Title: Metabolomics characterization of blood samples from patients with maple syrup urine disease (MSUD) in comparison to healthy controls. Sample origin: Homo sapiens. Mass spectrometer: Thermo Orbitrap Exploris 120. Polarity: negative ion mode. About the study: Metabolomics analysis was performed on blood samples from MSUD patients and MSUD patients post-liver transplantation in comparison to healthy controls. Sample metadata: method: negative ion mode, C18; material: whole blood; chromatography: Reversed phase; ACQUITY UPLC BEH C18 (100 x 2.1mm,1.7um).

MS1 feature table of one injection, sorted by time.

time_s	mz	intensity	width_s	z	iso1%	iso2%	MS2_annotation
115	91.003	3.6e7	1	-	-	-
116	91.003	3.7e7	2	-	-	-
117	78.958	4.7e6	22	-	-	-
117	89.023	4.4e7	5	1	0	-
117	91.003	3.5e7	1	-	-	-
117	96.969	2.2e7	7	-	-	-
119	91.003	3.6e7	1	-	-	-
120	91.003	3.6e7	1	-	-	-
120	96.969	2.1e7	3	-	-	-
122	91.003	3.7e7	2	-	-	-
123	197.807	1.9e7	79	1	3	49
123	195.810	1.5e7	79	-	-	-
125	89.023	4.8e7	11	1	4	-
127	91.003	3.8e7	2	-	-	-
128	96.969	1.3e7	8	-	-	-
129	89.023	4.5e7	1	-	-	-
132	91.003	3.8e7	4	-	-	-
132	96.959	5.5e6	1	-	-	-
133	91.003	3.6e7	2	-	-	-
136	91.003	3.6e7	1	-	-	-
138	89.023	4.1e7	6	-	-	-
138	96.959	6.5e6	58	-	-	-
139	91.003	3.7e7	4	-	-	-
144	89.023	3.8e7	3	-	-	-
144	91.003	3.6e7	1	-	-	-
146	89.023	3.9e7	4	-	-	-
149	89.023	3.7e7	1	-	-	-
149	91.003	3.4e7	1	-	-	-
149	91.003	3.8e7	2	-	-	-
151	89.023	3.5e7	4	-	-	-
153	91.003	3.7e7	3	-	-	-
156	91.003	3.6e7	2	-	-	-
159	89.023	3.2e7	1	-	-	-
160	91.003	3.4e7	1	-	-	-
162	89.023	3.3e7	2	-	-	-
163	89.023	3.1e7	2	1	4	-
166	89.023	3.0e7	1	-	-	-
167	89.023	3.1e7	1	-	-	-
168	89.023	3.0e7	1	-	-	-
168	218.103	9.5e6	6	1	11	1	pantothenic acid, C9H17NO5 [M-H]-
169	91.003	3.9e7	3	-	-	-
169	245.114	6.0e6	7	1	11	2	C10H17N2O5-
171	89.023	3.0e7	2	-	-	-
174	116.928	4.4e6	1	-	-	-
175	89.023	2.9e7	3	-	-	-
177	91.003	3.9e7	12	-	-	-
179	112.985	3.9e6	19	-	-	-
179	89.023	2.9e7	2	-	-	-
181	207.836	4.2e6	71	-	-	-
182	89.023	2.9e7	1	-	-	-
185	148.949	5.4e6	34	-	-	-
186	91.003	4.0e7	3	-	-	-
187	91.003	3.5e7	1	-	-	-
187	89.023	2.9e7	1	-	-	-
187	205.839	4.3e6	67	-	-	-
188	89.023	3.0e7	1	1	4	-
188	148.949	5.9e6	7	-	-	-
190	89.023	3.0e7	4	-	-	-
190	158.978	1.1e7	52	1	12	14
190	162.838	7.8e6	30	-	-	-
191	91.003	4.0e7	4	-	-	-
193	91.003	4.2e7	2	-	-	-
193	203.082	2.5e7	3	1	12	1
194	89.023	3.1e7	4	-	-	-
196	181.005	5.6e6	4	1	12	30
196	198.032	1.8e8	4	1	10	33	C9H9ClNO2-
196	266.020	5.0e6	6	1	11	32
196	134.894	3.9e6	19	-	-	-
196	190.054	3.6e7	4	1	8	5
197	279.098	4.0e6	4	1	15	-	Asp-Phe, C13H16N2O5 [M-H]-
198	312.013	4.2e6	12	1	22	-
198	89.023	2.6e7	1	-	-	-
200	91.003	4.2e7	1	-	-	-
200	89.023	2.7e7	5	-	-	-
201	91.003	4.1e7	2	-	-	-
201	89.023	2.6e7	1	-	-	-
204	91.003	4.1e7	1	-	-	-
204	89.023	2.5e7	3	-	-	-
207	89.023	2.3e7	2	-	-	-
209	91.003	4.3e7	2	-	-	-
210	89.023	2.4e7	3	-	-	-
211	91.003	4.0e7	1	-	-	-
212	91.003	4.2e7	2	-	-	-
212	162.838	1.0e7	33	-	-	-
214	91.003	4.2e7	2	-	-	-
214	89.023	2.1e7	1	-	-	-
216	91.003	4.3e7	3	-	-	-
217	89.023	2.0e7	3	-	-	-
219	91.003	4.3e7	3	-	-	-
219	89.023	2.1e7	1	-	-	-
220	89.023	2.1e7	2	-	-	-
223	91.003	4.2e7	1	-	-	-
224	91.003	4.5e7	2	-	-	-
226	91.003	4.2e7	1	-	-	-
227	91.003	4.3e7	1	-	-	-
228	89.023	1.8e7	2	-	-	-
232	91.003	4.4e7	4	-	-	-
236	91.003	4.4e7	2	-	-	-
237	91.003	4.4e7	1	-	-	-
238	91.003	4.3e7	1	-	-	-
239	192.066	1.1e7	4	1	11	-	C10H11NO3 [M-H]-
241	89.023	2.1e7	15	-	-	-
243	112.985	3.9e6	13	1	4	-
247	374.221	2.0e7	6	1	20	33
247	384.250	6.9e6	6	1	22	3	C19H34N3O5-
248	91.003	4.8e7	2	-	-	-
251	91.003	4.4e7	3	-	-	-
253	91.003	4.6e7	1	-	-	-
254	91.003	4.4e7	1	-	-	-
255	91.003	4.5e7	2	-	-	-
257	92.927	4.0e6	1	-	-	-
257	91.003	4.5e7	2	-	-	-
257	128.891	4.2e6	1	-	-	-
258	91.003	4.5e7	1	-	-	-
261	92.927	3.9e6	6	-	-	-
263	89.023	1.7e7	2	-	-	-
264	91.003	4.6e7	3	-	-	-
267	91.003	4.6e7	3	-	-	-
267	92.927	4.1e6	5	-	-	-
268	128.891	5.2e6	10	-	-	-
270	91.003	4.6e7	3	-	-	-
271	112.985	3.9e6	3	-	-	-
271	92.927	4.0e6	1	-	-	-
273	128.891	5.3e6	4	-	-	-
273	92.927	4.3e6	2	-	-	-
276	92.927	4.4e6	3	-	-	-
276	91.003	4.9e7	3	-	-	-
276	128.891	5.2e6	4	-	-	-
277	91.003	4.8e7	3	-	-	-
279	487.305	1.8e7	3	1	26	33
279	497.334	5.5e6	3	1	27	6
283	158.978	1.7e7	99	-	-	-
285	92.927	4.4e6	2	-	-	-
286	91.003	4.7e7	2	-	-	-
286	92.927	4.7e6	2	-	-	-
288	91.003	4.5e7	1	-	-	-
291	207.836	9.2e6	134	-	-	-
291	128.891	6.6e6	2	-	-	-
292	80.974	4.0e6	5	-	-	-
292	91.003	4.8e7	2	-	-	-
292	202.108	6.4e6	3	1	11	-
294	80.974	4.2e6	4	-	-	-
294	91.003	4.8e7	1	-	-	-
296	128.891	6.7e6	3	-	-	-
297	205.839	9.4e6	133	-	-	-
299	128.891	7.1e6	3	-	-	-
299	92.927	5.4e6	13	-	-	-
300	92.927	5.4e6	2	-	-	-
302	92.927	5.1e6	2	-	-	-
302	91.003	5.0e7	5	-	-	-
302	80.974	4.1e6	1	-	-	-
303	158.978	1.7e7	6	-	-	-
303	236.093	4.5e6	3	1	13	-
306	80.974	4.5e6	4	-	-	-
308	80.974	4.2e6	2	-	-	-
310	92.927	5.5e6	2	-	-	-
312	80.974	4.2e6	4	-	-	-
313	91.003	4.7e7	6	-	-	-
313	80.974	4.3e6	2	-	-	-
314	94.924	4.0e6	7	-	-	-
314	158.978	1.6e7	10	-	-	-
315	92.927	5.7e6	6	-	-	-
317	91.003	5.2e7	4	1	3	-
317	158.978	1.6e7	2	-	-	-
318	92.927	5.7e6	2	-	-	-
319	80.974	4.7e6	3	-	-	-
319	158.978	1.4e7	2	-	-	-
320	91.003	4.6e7	2	-	-	-
321	80.974	4.5e6	2	-	-	-
321	158.978	1.6e7	3	1	2	2
321	92.927	6.3e6	1	-	-	-
321	94.924	4.4e6	12	-	-	-
321	110.925	4.0e6	4	-	-	-
323	80.974	4.7e6	3	-	-	-
324	158.978	1.7e7	6	-	-	-
324	128.891	9.4e6	3	-	-	-
324	92.927	6.3e6	3	-	-	-
324	353.049	6.7e6	3	1	23	5
325	92.927	6.2e6	2	-	-	-
325	80.974	4.8e6	2	-	-	-
327	91.003	5.1e7	2	-	-	-
327	80.974	5.1e6	2	-	-	-
328	92.927	6.5e6	4	-	-	-
328	110.925	4.0e6	3	-	-	-
330	91.003	4.1e7	1	-	-	-
330	128.891	1.1e7	7	1	14	-
331	158.978	1.6e7	4	-	-	-
332	91.003	4.8e7	4	-	-	-
333	92.927	7.1e6	9	-	-	-
333	110.925	4.3e6	7	-	-	-
335	209.949	2.4e7	33	1	13	16
335	158.978	1.4e7	1	-	-	-
336	91.003	4.6e7	3	-	-	-
338	244.869	7.9e6	56	-	-	-
338	92.927	6.5e6	4	-	-	-
338	242.872	6.7e6	52	1	29	-
340	158.978	1.6e7	4	-	-	-
340	110.925	4.9e6	4	-	-	-
340	246.867	4.2e6	44	-	-	-
340	279.920	8.0e6	67	1	27	-
340	91.003	4.9e7	6	-	-	-
340	252.901	1.3e7	67	1	25	90
340	80.974	5.5e6	8	-	-	-
341	256.896	4.1e6	60	1	18	14
341	110.925	4.7e6	7	1	16	-
341	281.917	4.7e6	70	1	26	21
342	148.949	2.3e7	118	-	-	-
342	262.930	7.0e6	81	1	27	60
342	92.927	6.5e6	4	-	-	-
342	187.097	4.1e6	3	1	9	-
343	165.939	7.9e6	52	-	-	-
343	134.894	4.4e6	11	-	-	-
344	158.978	1.7e7	2	1	2	-
344	150.946	1.1e7	115	-	-	-
344	160.841	6.1e7	10	-	-	-
345	80.974	5.5e6	4	-	-	-
345	89.023	2.0e7	110	-	-	-
347	599.267	8.9e6	3	2	54	-
347	158.978	1.5e7	10	-	-	-
348	80.974	6.3e6	4	-	-	-
349	91.003	5.0e7	8	-	-	-
349	140.917	2.0e7	73	-	-	-
349	158.846	6.3e6	26	-	-	-
349	160.841	9.7e7	21	-	-	-
349	162.838	9.3e7	25	1	3	32
350	110.925	4.7e6	12	-	-	-
351	128.891	1.3e7	20	-	-	-
351	94.924	7.2e6	24	-	-	-
351	234.841	4.8e6	11	1	22	59
351	269.891	4.2e6	51	1	29	94
351	138.920	2.7e7	70	1	1	-
352	165.978	6.6e6	4	1	9	10
352	142.914	5.8e6	55	-	-	-
352	130.888	1.4e7	65	-	-	-
353	132.885	5.6e6	60	-	-	-
353	82.971	4.4e6	11	-	-	-
353	91.003	5.1e7	5	-	-	-
353	112.985	3.9e6	5	-	-	-
354	182.929	5.8e7	16	1	13	46
354	155.910	2.2e7	54	1	13	79
354	159.905	4.5e6	19	-	-	-
354	192.958	4.2e6	54	-	-	-
355	80.974	1.2e7	2	-	-	-
355	102.956	4.6e6	17	-	-	-
356	685.200	9.2e6	4	1	37	13
356	242.176	4.1e6	2	1	14	-
357	94.924	1.2e7	3	-	-	-
358	221.082	1.6e8	2	1	13	1
358	279.040	6.9e6	2	1	14	34
358	381.923	4.8e6	2	1	13	90
358	315.005	4.5e6	2	1	19	73
358	82.971	6.2e6	4	-	-	-
359	92.927	2.1e7	10	-	-	-
359	421.142	6.0e6	2	1	28	32
360	91.003	4.1e7	2	-	-	-
360	128.891	8.7e6	6	-	-	-
360	112.985	4.3e6	5	-	-	-
361	209.949	1.8e8	15	1	13	14
361	94.924	1.7e7	3	-	-	-
361	303.145	7.8e6	2	1	16	-	C14H23O7-
361	339.163	4.6e6	5	1	21	-	C18H27O4S-
362	82.971	6.8e6	5	-	-	-
362	449.173	6.5e6	3	1	26	34
363	94.924	1.8e7	3	-	-	-
363	91.003	4.5e7	6	-	-	-
363	353.179	6.1e6	5	-	-	-
364	187.860	7.8e6	25	-	-	-
364	411.305	3.5e7	3	1	25	5
364	189.857	5.0e6	25	-	-	-
365	447.281	3.1e7	3	1	29	32
365	469.263	5.1e6	3	1	29	32
365	121.943	4.1e6	8	-	-	-
366	92.927	2.7e7	22	-	-	-
366	108.901	3.9e6	31	-	-	-
367	94.924	1.8e7	17	-	-	-
367	112.985	4.6e6	6	-	-	-
370	82.971	8.9e6	7	-	-	-
370	265.148	8.1e6	3	1	12	4
370	172.842	5.4e6	11	-	-	-
370	197.807	1.4e8	21	1	2	47
370	195.810	1.1e8	21	1	3	1
370	201.801	1.5e7	21	1	3	8
370	174.839	5.4e6	11	-	-	-
370	112.985	4.2e6	3	-	-	-
370	193.815	7.3e6	20	-	-	-
370	297.153	7.2e6	4	1	18	6
370	794.547	4.0e6	15	-	-	-
371	91.003	3.8e7	4	-	-	-
371	82.971	7.9e6	4	-	-	-
371	524.277	6.6e6	3	1	33	-	LPE 22:6, C27H44NO7P [M-H]-
373	500.278	9.6e6	3	1	29	5
373	450.262	5.6e6	3	1	23	-	LPE 16:1, C21H42NO7P [M-H]-
373	209.833	4.1e6	10	-	-	-
374	99.925	4.1e6	5	-	-	-
374	311.169	4.1e7	4	1	19	5
375	146.965	4.7e7	16	-	-	-
375	205.839	1.3e7	11	-	-	-
375	207.836	1.3e7	10	-	-	-
375	112.985	6.2e6	5	-	-	-
375	100.933	5.6e6	4	-	-	-
375	158.975	2.6e7	7	-	-	-
376	119.946	1.6e7	18	-	-	-
377	341.179	8.6e6	6	1	22	5
377	82.971	7.0e6	2	-	-	-
378	325.184	9.8e7	5	1	20	4
378	452.278	9.1e6	2	1	21	-	LPE 16:0, C21H44NO7P [M-H]-
379	478.293	1.8e7	3	1	22	-	LPE 18:1, C23H46NO7P [M-H]-
379	119.946	1.5e7	2	-	-	-
379	112.985	6.3e6	5	-	-	-
379	774.528	5.1e6	7	1	44	-	PC 32:2, C40H76NO8P [M+HCOO]-
379	764.499	6.2e6	6	1	54	41
379	132.899	4.9e6	2	-	-	-
380	257.212	5.2e6	3	1	13	-
380	355.194	1.4e7	4	1	23	5	C19H31O4S-
380	116.920	6.9e6	4	-	-	-
380	99.925	6.5e6	8	-	-	-
381	155.865	2.6e7	5	-	-	-
381	154.868	4.8e6	20	1	7	74
381	153.868	4.3e7	5	-	-	-
382	339.200	9.8e7	6	1	22	4
382	436.283	5.2e7	3	1	26	4	C21H43NO6P-
382	327.233	5.1e6	3	1	20	-
382	530.301	4.5e6	3	1	29	29
382	376.262	4.2e6	2	1	20	30
382	462.298	8.7e6	3	1	26	-	C23H46NO6P [M-H]-
382	556.317	4.8e6	5	1	42	30
382	509.287	4.3e6	5	1	30	-
382	506.324	4.1e6	5	1	30	-
382	91.003	4.0e7	22	-	-	-
383	271.228	2.2e8	3	1	18	2
383	89.023	1.3e7	5	-	-	-
383	225.222	7.6e6	3	1	15	-
383	297.243	8.5e7	2	1	19	2
383	307.204	2.0e7	3	1	20	32
383	333.220	8.3e6	2	-	-	-
383	132.899	6.8e6	3	-	-	-
383	334.223	6.0e6	3	1	14	-
384	134.894	1.1e8	16	-	-	-
384	136.891	3.8e7	12	-	-	-
384	135.894	1.5e7	12	-	-	-
384	116.928	2.8e7	22	-	-	-
384	100.933	2.1e7	8	-	-	-
385	80.916	6.5e6	9	-	-	-
385	113.925	4.5e6	21	-	-	-
385	285.243	1.9e7	3	1	17	-
385	480.309	1.2e7	3	1	25	4
385	156.980	5.9e6	18	1	6	-
386	116.920	9.8e6	7	-	-	-
386	99.925	9.0e6	4	-	-	-
386	82.971	7.8e6	2	-	-	-
386	132.899	6.2e6	3	-	-	-
386	137.891	4.4e6	17	-	-	-
387	94.924	1.4e7	2	-	-	-
387	89.023	1.2e7	7	-	-	-
388	82.971	1.0e7	4	-	-	-
389	464.314	6.1e6	2	1	30	-
389	299.259	4.8e7	3	1	21	2
390	102.956	7.1e6	34	-	-	-
390	335.236	4.6e6	3	1	24	33
390	485.282	1.5e7	6	1	33	6
391	158.975	1.2e8	18	-	-	-
391	115.920	8.5e7	55	-	-	-
391	132.922	1.8e7	55	-	-	-
391	159.975	1.4e7	18	1	11	-
391	99.925	9.1e6	4	-	-	-
391	132.899	5.3e6	8	-	-	-
391	155.865	2.4e7	16	-	-	-
392	80.974	2.5e7	35	-	-	-
392	94.924	1.6e7	5	-	-	-
393	102.956	8.5e6	3	-	-	-
393	112.985	7.7e6	3	-	-	-
394	108.901	5.2e6	20	-	-	-
394	92.927	2.7e7	19	-	-	-
394	94.924	1.8e7	3	-	-	-
394	89.023	9.5e6	6	-	-	-
395	102.956	9.4e6	3	-	-	-
395	112.985	8.8e6	5	-	-	-
398	792.531	5.0e6	7	1	70	44
399	80.916	6.2e6	2	-	-	-
401	766.515	5.2e6	9	1	47	42
402	102.956	9.2e6	6	-	-	-
402	89.023	8.9e6	5	-	-	-
402	129.975	4.0e6	7	-	-	-
404	112.985	1.1e7	20	-	-	-
405	108.901	4.3e6	3	-	-	-
406	78.918	6.2e6	7	-	-	-
407	100.933	1.6e7	12	-	-	-
407	108.901	4.2e6	2	-	-	-
408	80.974	3.4e7	10	-	-	-
408	89.023	8.6e6	6	-	-	-
409	129.975	4.4e6	7	-	-	-
410	102.956	1.1e7	6	-	-	-
411	116.920	9.6e6	7	-	-	-
411	80.916	7.8e6	2	-	-	-
412	158.975	1.0e8	4	-	-	-
412	129.975	4.8e6	3	-	-	-
412	104.953	4.1e6	6	-	-	-
412	80.974	3.2e7	5	-	-	-
413	100.933	1.9e7	5	-	-	-
413	78.918	6.5e6	11	-	-	-
